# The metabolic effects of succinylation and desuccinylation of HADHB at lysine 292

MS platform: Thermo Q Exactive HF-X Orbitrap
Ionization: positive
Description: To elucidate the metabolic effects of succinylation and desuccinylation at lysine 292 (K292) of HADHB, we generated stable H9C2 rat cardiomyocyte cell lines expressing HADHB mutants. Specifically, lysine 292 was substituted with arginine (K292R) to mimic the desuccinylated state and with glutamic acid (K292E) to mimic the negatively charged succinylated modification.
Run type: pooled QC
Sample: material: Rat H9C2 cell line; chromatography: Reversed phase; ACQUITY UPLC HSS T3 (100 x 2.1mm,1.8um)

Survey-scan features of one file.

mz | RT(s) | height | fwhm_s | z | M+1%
204.064 | 78 | 4.2e6 | 3 | - | -
184.084 | 78 | 2.2e6 | 13 | - | -
339.193 | 78 | 2.2e6 | 7 | - | -
129.091 | 78 | 1.9e6 | 56 | - | -
103.055 | 78 | 8.8e5 | 4 | - | -
362.086 | 79 | 7.0e6 | 8 | - | -
364.117 | 79 | 3.5e6 | 5 | - | -
133.099 | 79 | 3.5e6 | 5 | - | -
203.139 | 79 | 3.3e6 | 11 | - | -
110.060 | 79 | 3.0e6 | 61 | - | -
126.055 | 79 | 2.7e6 | 32 | - | -
299.511 | 79 | 2.4e6 | 7 | - | -
283.165 | 79 | 2.4e6 | 4 | - | -
238.148 | 79 | 2.3e6 | 7 | - | -
226.097 | 79 | 1.2e6 | 24 | - | -
645.129 | 79 | 1.1e6 | 3 | - | -
116.076 | 79 | 8.7e5 | 12 | - | -
323.070 | 80 | 6.0e6 | 4 | 2 | 26
415.163 | 80 | 2.3e6 | 5 | - | -
132.083 | 80 | 1.8e6 | 4 | - | -
108.045 | 80 | 1.6e6 | 26 | - | -
307.123 | 80 | 1.3e6 | 4 | - | -
113.040 | 80 | 1.2e6 | 7 | - | -
164.008 | 80 | 1.1e6 | 10 | - | -
266.794 | 80 | 9.2e5 | 7 | - | -
248.032 | 81 | 5.5e6 | 5 | - | -
220.118 | 81 | 5.1e6 | 18 | - | -
108.081 | 81 | 4.8e6 | 341 | - | -
85.029 | 81 | 2.4e6 | 49 | - | -
189.112 | 81 | 1.9e6 | 6 | - | -
117.074 | 81 | 1.9e6 | 15 | - | -
100.040 | 81 | 1.7e6 | 29 | - | -
262.164 | 81 | 1.7e6 | 7 | - | -
242.100 | 81 | 1.6e6 | 14 | - | -
173.129 | 81 | 1.5e6 | 7 | - | -
454.182 | 81 | 1.5e6 | 7 | - | -
237.087 | 81 | 1.5e6 | 6 | - | -
249.054 | 81 | 1.3e6 | 9 | - | -
219.174 | 81 | 1.2e6 | 24 | - | -
167.056 | 81 | 1.2e6 | 22 | - | -
